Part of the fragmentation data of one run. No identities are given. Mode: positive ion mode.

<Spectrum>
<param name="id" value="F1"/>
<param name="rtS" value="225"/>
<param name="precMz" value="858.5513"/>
<mz>87.0430 89.0596 133.0862 177.1127 221.1369 265.1667 277.1588 841.5142 842.4249 842.4948</mz>
<h>125 440 999 943 295 287 140 219 128 213</h>
</Spectrum>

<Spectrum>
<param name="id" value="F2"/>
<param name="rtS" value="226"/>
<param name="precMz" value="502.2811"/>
<mz>87.0436 89.0609 133.0854 145.0834 195.1237 415.1330 443.2346 451.2197 465.2432 499.2550</mz>
<h>401 777 999 768 338 323 733 367 439 367</h>
</Spectrum>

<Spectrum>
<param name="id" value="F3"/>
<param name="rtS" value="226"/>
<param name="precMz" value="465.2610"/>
<mz>89.0592 133.0853 349.1838 393.2089 405.2088 437.2368 449.2355 462.2392 462.7410 463.2434</mz>
<h>260 271 160 162 113 125 118 999 576 183</h>
</Spectrum>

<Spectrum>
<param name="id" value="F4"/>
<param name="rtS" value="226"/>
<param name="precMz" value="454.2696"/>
<mz>89.0590 133.0853 177.1107 261.1304 305.1570 349.1817 393.2101 405.2096 437.2372 449.2347</mz>
<h>789 999 322 195 301 416 541 332 407 377</h>
</Spectrum>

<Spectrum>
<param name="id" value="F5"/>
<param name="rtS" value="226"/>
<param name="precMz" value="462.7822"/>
<mz>89.0595 133.0851 177.1100 217.1061 305.1573 349.1833 393.2099 405.2106 437.2347 449.2345</mz>
<h>860 999 388 207 256 339 472 387 508 306</h>
</Spectrum>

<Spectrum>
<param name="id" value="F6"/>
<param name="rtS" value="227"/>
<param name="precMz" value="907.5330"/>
<mz>89.0577 133.0839 145.0852 177.1106 189.1129 221.1350 886.5200 903.5535 903.6218</mz>
<h>363 500 336 999 431 604 489 447 363</h>
</Spectrum>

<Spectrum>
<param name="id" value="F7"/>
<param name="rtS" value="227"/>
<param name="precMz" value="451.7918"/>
<mz>89.0592 133.0858 177.1121 261.1294 305.1577 349.1830 393.2076 405.2090 437.2352 449.2347</mz>
<h>999 835 309 223 362 354 456 189 402 460</h>
</Spectrum>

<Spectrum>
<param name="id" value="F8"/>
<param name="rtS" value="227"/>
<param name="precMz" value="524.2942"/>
<mz>89.0610 133.0844 151.0812 229.1479 462.2486 465.2572 465.7448 468.7028 521.2667 521.7733</mz>
<h>344 323 255 200 213 271 189 187 999 589</h>
</Spectrum>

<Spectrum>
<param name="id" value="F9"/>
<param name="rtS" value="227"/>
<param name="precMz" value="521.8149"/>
<mz>89.0595 133.0854 177.1168 280.0950 304.1331 365.1358 451.2120 465.2496 465.7462 520.2487</mz>
<h>661 805 268 239 272 334 578 999 293 277</h>
</Spectrum>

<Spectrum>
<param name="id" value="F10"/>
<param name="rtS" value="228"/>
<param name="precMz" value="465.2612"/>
<mz>89.0593 133.0856 305.1575 349.1843 393.2112 405.2099 437.2392 462.2406 462.7410 463.2430</mz>
<h>273 258 126 159 160 126 153 999 695 230</h>
</Spectrum>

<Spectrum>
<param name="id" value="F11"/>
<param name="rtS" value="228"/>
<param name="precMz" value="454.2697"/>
<mz>89.0594 133.0849 177.1115 305.1559 349.1831 393.2101 405.2074 437.2340 438.2416 449.2394</mz>
<h>782 999 311 224 446 387 248 366 136 222</h>
</Spectrum>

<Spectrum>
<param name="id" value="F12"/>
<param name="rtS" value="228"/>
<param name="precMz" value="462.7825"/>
<mz>89.0597 133.0856 177.1106 261.1329 305.1560 349.1816 393.2104 405.2104 437.2343 449.2359</mz>
<h>680 999 418 277 314 521 490 382 317 256</h>
</Spectrum>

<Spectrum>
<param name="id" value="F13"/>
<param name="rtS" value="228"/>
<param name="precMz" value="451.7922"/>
<mz>89.0591 133.0853 144.0746 177.1118 305.1550 349.1847 393.2083 405.2098 437.2344 449.2360</mz>
<h>949 999 190 568 236 359 455 280 272 229</h>
</Spectrum>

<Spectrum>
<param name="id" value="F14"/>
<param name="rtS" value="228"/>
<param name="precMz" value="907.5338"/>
<mz>89.0588 133.0867 177.1115 215.1365 637.2584 886.5372 903.5753</mz>
<h>605 923 999 530 492 538 462</h>
</Spectrum>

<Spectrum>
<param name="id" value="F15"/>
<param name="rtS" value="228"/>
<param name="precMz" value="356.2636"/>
<mz>69.0698 84.0803 86.0968 98.0961 99.0543 99.0988 127.1226 155.1167 183.1845 211.1788</mz>
<h>68 44 133 999 52 31 72 78 184 71</h>
</Spectrum>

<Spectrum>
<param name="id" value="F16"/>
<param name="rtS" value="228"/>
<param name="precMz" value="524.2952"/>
<mz>89.0590 133.0852 145.0878 177.1130 239.1466 465.2540 487.2727 487.7671 521.2671 521.7697</mz>
<h>900 999 139 235 173 205 189 336 235 194</h>
</Spectrum>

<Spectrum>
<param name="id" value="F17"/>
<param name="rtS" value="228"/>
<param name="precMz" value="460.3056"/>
<mz>89.0597 133.0848 177.1106 317.1568 361.1837 393.2106 405.2018 437.2359 440.7317 449.2409</mz>
<h>632 999 365 254 288 542 299 241 249 230</h>
</Spectrum>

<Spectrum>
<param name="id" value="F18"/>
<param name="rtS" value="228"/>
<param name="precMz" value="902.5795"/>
<mz>89.0610 133.0853 135.0993 177.1099 221.1329 277.1604 429.0834 740.1982 885.5416</mz>
<h>747 999 251 601 208 324 321 211 328</h>
</Spectrum>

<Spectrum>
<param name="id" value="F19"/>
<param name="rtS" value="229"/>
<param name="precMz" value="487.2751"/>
<mz>89.0591 133.0853 177.1118 349.1815 393.2093 437.2353 449.2351 484.2530 484.7540 485.2563</mz>
<h>285 236 95 106 191 170 116 999 608 215</h>
</Spectrum>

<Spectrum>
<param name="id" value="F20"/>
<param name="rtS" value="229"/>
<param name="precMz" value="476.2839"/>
<mz>89.0594 133.0850 177.1121 305.1564 349.1824 361.1862 393.2087 405.2110 437.2351 449.2354</mz>
<h>713 999 276 174 342 167 342 140 394 287</h>
</Spectrum>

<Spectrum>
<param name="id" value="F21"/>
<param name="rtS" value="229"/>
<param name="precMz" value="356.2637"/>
<mz>69.0700 84.0812 86.0967 98.0961 99.0988 127.1245 155.1179 183.1853 211.1823 239.1762</mz>
<h>101 44 245 999 78 69 86 259 77 30</h>
</Spectrum>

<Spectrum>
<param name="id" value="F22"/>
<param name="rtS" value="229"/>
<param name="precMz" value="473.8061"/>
<mz>89.0599 133.0853 177.1113 261.1301 305.1573 349.1823 393.2100 405.2068 437.2348 449.2357</mz>
<h>690 999 478 142 229 176 329 175 302 244</h>
</Spectrum>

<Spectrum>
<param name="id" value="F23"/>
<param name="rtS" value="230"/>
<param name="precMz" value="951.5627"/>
<mz>133.0861 177.1118 947.5811 948.5844</mz>
<h>999 940 554 567</h>
</Spectrum>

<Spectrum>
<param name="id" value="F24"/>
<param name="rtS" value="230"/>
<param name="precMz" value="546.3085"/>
<mz>89.0599 133.0854 177.1130 295.1755 393.2094 487.2579 503.2318 543.2844 543.7877 544.2748</mz>
<h>583 482 403 294 438 548 392 999 795 282</h>
</Spectrum>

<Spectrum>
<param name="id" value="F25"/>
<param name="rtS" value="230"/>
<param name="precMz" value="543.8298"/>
<mz>87.0442 89.0594 131.0667 133.0849 175.1055 177.1115 214.1257 216.0858 221.1383 487.2610</mz>
<h>317 782 210 999 197 178 833 258 424 331</h>
</Spectrum>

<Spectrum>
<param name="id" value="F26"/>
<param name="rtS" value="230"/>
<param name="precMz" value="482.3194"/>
<mz>89.0595 101.0593 133.0856 177.1101 349.1832 393.2092 405.2112 437.2348 449.2327 462.2377</mz>
<h>552 172 999 408 305 223 177 393 223 162</h>
</Spectrum>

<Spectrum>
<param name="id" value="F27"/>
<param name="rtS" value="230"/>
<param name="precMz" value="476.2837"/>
<mz>89.0592 133.0853 144.0769 177.1116 305.1557 349.1830 393.2099 405.2151 437.2361 449.2324</mz>
<h>955 999 110 233 184 281 372 120 398 301</h>
</Spectrum>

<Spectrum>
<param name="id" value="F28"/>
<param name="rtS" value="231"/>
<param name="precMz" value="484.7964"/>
<mz>89.0591 101.0596 133.0851 145.0861 177.1110 305.1553 393.2088 437.2369 449.2319 481.2618</mz>
<h>872 208 999 217 271 203 425 276 268 209</h>
</Spectrum>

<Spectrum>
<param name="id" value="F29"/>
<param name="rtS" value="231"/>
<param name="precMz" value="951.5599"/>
<mz>89.0598 133.0851 134.0904 488.2732 947.5750</mz>
<h>759 999 599 487 535</h>
</Spectrum>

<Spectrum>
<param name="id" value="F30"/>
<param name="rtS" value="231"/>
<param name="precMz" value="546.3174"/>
<mz>89.0597 101.0578 133.0852 145.0863 177.1093 509.2748 509.7748 510.2796 543.2791 543.7794</mz>
<h>369 206 999 170 486 442 589 249 327 157</h>
</Spectrum>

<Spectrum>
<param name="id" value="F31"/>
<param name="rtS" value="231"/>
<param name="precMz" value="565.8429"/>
<mz>89.0590 133.0856 134.0898 177.1140 305.1577 393.2057 435.2296 509.2853 517.2608 564.2907</mz>
<h>993 999 239 565 268 367 291 262 277 460</h>
</Spectrum>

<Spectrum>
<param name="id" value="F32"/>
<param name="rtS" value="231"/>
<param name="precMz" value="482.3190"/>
<mz>89.0596 101.0590 133.0851 177.1107 305.1556 349.1822 393.2125 405.2032 437.2387 449.2309</mz>
<h>887 299 999 456 273 309 517 389 484 494</h>
</Spectrum>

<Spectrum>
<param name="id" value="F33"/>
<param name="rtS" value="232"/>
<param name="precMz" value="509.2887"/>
<mz>89.0595 133.0853 177.1125 349.1819 393.2082 437.2343 481.2622 506.2668 506.7670 507.2710</mz>
<h>242 353 125 119 206 223 197 999 516 241</h>
</Spectrum>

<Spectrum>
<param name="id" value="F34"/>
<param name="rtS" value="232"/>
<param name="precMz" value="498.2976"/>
<mz>89.0593 133.0848 177.1131 305.1578 393.2083 405.2085 437.2351 449.2349 481.2611 493.2603</mz>
<h>746 999 420 199 328 185 333 237 342 182</h>
</Spectrum>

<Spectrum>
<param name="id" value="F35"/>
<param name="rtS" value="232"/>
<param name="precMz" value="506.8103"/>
<mz>89.0591 133.0857 144.0760 177.1122 349.1840 393.2103 437.2371 449.2373 481.2589 493.2651</mz>
<h>781 999 261 413 411 293 460 190 302 170</h>
</Spectrum>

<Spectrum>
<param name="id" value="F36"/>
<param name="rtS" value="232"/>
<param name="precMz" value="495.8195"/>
<mz>89.0601 133.0850 144.0769 177.1131 349.1796 393.2091 437.2334 449.2365 481.2616 493.2571</mz>
<h>994 999 188 379 263 399 374 181 346 308</h>
</Spectrum>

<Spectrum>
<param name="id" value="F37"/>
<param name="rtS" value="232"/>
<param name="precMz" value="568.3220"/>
<mz>87.0427 89.0585 101.0581 133.0852 145.0843 177.1116 221.1369 283.1742 565.2933 565.7971</mz>
<h>159 397 195 999 126 224 125 186 390 405</h>
</Spectrum>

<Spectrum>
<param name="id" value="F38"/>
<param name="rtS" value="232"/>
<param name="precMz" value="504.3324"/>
<mz>89.0592 133.0854 177.1095 188.1020 305.1563 349.1832 393.2084 405.2074 437.2357 481.2602</mz>
<h>966 999 458 231 223 388 400 256 473 437</h>
</Spectrum>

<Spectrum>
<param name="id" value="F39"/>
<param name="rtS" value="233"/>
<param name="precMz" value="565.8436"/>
<mz>84.0810 89.0596 101.0592 133.0856 145.0857 177.1103 213.1254 239.1505 283.1744 528.2460</mz>
<h>106 600 215 999 177 291 142 140 156 110</h>
</Spectrum>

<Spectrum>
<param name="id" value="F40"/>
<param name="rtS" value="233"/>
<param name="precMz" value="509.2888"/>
<mz>89.0597 133.0854 177.1118 393.2108 437.2338 481.2609 493.2675 506.2667 506.7690 507.2676</mz>
<h>737 773 281 273 163 250 132 999 686 497</h>
</Spectrum>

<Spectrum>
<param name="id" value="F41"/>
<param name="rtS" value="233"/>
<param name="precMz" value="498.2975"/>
<mz>89.0602 133.0851 177.1112 349.1827 393.2050 405.2074 437.2364 449.2334 481.2639 493.2626</mz>
<h>768 999 404 364 573 437 312 282 245 194</h>
</Spectrum>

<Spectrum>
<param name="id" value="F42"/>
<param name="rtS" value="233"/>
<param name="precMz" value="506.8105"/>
<mz>89.0596 101.0593 131.0697 133.0854 144.0745 177.1110 350.1872 393.2077 449.2337 481.2724</mz>
<h>757 111 94 999 92 436 92 231 168 164</h>
</Spectrum>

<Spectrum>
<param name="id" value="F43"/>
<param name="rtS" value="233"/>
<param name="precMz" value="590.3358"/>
<mz>89.0590 133.0844 177.1124 289.1570 482.2588 525.2748 531.2788 587.3149 587.8177 588.3130</mz>
<h>471 484 148 122 128 123 130 999 672 305</h>
</Spectrum>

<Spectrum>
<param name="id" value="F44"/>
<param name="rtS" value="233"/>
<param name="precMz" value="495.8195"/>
<mz>89.0593 133.0856 177.1099 305.1545 349.1830 361.1829 393.2090 405.2090 437.2311 481.2589</mz>
<h>999 884 382 173 315 112 368 129 249 198</h>
</Spectrum>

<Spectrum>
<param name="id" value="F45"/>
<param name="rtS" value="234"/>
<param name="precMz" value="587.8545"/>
<mz>87.0444 89.0593 133.0854 177.1099 195.1207 251.1536 339.2037 579.8228 580.3395 586.0622</mz>
<h>248 665 870 999 291 218 224 227 221 221</h>
</Spectrum>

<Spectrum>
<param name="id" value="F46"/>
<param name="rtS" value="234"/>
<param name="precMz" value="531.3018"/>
<mz>89.0593 133.0844 177.1107 349.1831 393.2104 449.2352 481.2584 528.2791 528.7807 529.2803</mz>
<h>286 389 171 155 171 118 200 999 590 273</h>
</Spectrum>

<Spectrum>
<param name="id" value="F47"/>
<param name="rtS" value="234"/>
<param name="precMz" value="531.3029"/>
<mz>89.0595 133.0852 261.1318 349.1860 393.2083 437.2350 481.2664 528.2792 528.7818 529.2822</mz>
<h>363 566 154 230 146 198 216 999 826 338</h>
</Spectrum>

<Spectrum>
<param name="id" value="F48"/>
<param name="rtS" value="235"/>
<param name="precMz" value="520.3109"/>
<mz>89.0596 133.0852 144.0744 177.1121 349.1845 393.2087 405.2131 437.2371 481.2620 493.2655</mz>
<h>708 999 136 353 189 357 134 347 320 190</h>
</Spectrum>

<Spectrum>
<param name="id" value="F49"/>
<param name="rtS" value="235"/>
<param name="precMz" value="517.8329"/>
<mz>89.0589 133.0857 177.1119 305.1545 349.1835 393.2080 437.2357 449.2304 481.2596 493.2610</mz>
<h>701 999 569 208 254 398 254 150 211 129</h>
</Spectrum>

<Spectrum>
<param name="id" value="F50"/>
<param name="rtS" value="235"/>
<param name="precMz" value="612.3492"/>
<mz>89.0616 133.0855 177.1055 349.1820 531.2881 555.3022 601.3427 609.3195 609.8326 610.3284</mz>
<h>247 707 259 328 231 278 304 999 721 450</h>
</Spectrum>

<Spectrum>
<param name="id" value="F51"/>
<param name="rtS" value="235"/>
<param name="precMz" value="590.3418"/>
<mz>89.0587 99.0443 101.0589 133.0848 145.0871 177.1111 239.1494 243.1228 371.2280 587.3150</mz>
<h>568 90 87 999 120 411 99 81 84 79</h>
</Spectrum>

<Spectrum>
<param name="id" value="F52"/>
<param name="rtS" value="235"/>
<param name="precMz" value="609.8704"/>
<mz>89.0588 133.0862 177.1133 305.1492 306.1590 437.2366 572.1838 600.3549 601.3376 608.3133</mz>
<h>781 999 670 233 188 314 191 206 206 589</h>
</Spectrum>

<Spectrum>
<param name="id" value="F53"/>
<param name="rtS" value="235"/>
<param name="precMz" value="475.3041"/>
<mz>70.0651 72.0805 120.0805 180.0470 219.1489 229.1537 230.1561 247.1461 248.0617 348.0741</mz>
<h>282 89 434 65 126 999 191 32 33 80</h>
</Spectrum>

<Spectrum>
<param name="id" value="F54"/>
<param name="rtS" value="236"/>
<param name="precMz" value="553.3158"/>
<mz>89.0600 133.0854 144.0736 177.1114 213.1217 437.2342 481.2654 550.2929 550.7947 551.2988</mz>
<h>404 490 150 180 140 354 225 999 865 370</h>
</Spectrum>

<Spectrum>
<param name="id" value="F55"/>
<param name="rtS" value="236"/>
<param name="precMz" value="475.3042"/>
<mz>70.0653 72.0803 120.0805 121.0829 217.1335 219.1505 229.1542 230.1578 247.1464 348.0769</mz>
<h>257 28 457 50 21 150 999 98 29 57</h>
</Spectrum>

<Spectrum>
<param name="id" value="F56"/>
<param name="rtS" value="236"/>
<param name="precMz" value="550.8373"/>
<mz>89.0588 133.0853 166.0882 213.1221 349.1843 393.2057 405.2154 437.2348 481.2556 537.2839</mz>
<h>564 999 272 171 288 195 204 298 413 165</h>
</Spectrum>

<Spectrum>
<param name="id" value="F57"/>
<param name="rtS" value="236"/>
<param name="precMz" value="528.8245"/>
<mz>87.0460 89.0592 133.0851 145.0846 175.0938 177.1117 189.1089 221.1383 229.1529 393.2101</mz>
<h>72 604 999 56 56 281 80 141 223 60</h>
</Spectrum>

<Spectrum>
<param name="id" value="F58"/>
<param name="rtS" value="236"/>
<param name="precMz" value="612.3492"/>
<mz>87.0461 89.0598 133.0859 145.0857 147.0662 177.1120 189.1114 221.1361 609.3228 609.8255</mz>
<h>111 317 999 218 104 422 115 229 139 269</h>
</Spectrum>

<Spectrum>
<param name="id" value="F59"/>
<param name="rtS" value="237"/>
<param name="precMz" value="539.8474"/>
<mz>89.0591 133.0849 177.1098 305.1562 393.2071 437.2341 481.2636 493.2629 525.2849 537.2880</mz>
<h>536 999 430 132 173 413 262 163 172 148</h>
</Spectrum>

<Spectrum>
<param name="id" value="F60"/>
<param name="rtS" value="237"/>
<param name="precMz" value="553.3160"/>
<mz>89.0587 133.0862 177.1131 261.1280 437.2337 481.2584 537.2817 550.2941 550.7968 551.2938</mz>
<h>403 564 155 160 210 168 217 999 765 504</h>
</Spectrum>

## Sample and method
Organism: Homo sapiens
Instrument: maXis
Preparation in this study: Stool extracted overnight at 4 C in 70% methanol with sulfamethoxazole standard, diluted 1:4; Kinetex C18 UPLC, Bruker maxis qTOF, positive mode, data-dependent MS2.
Material: feces
Clinical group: Crohn's disease
Dataset: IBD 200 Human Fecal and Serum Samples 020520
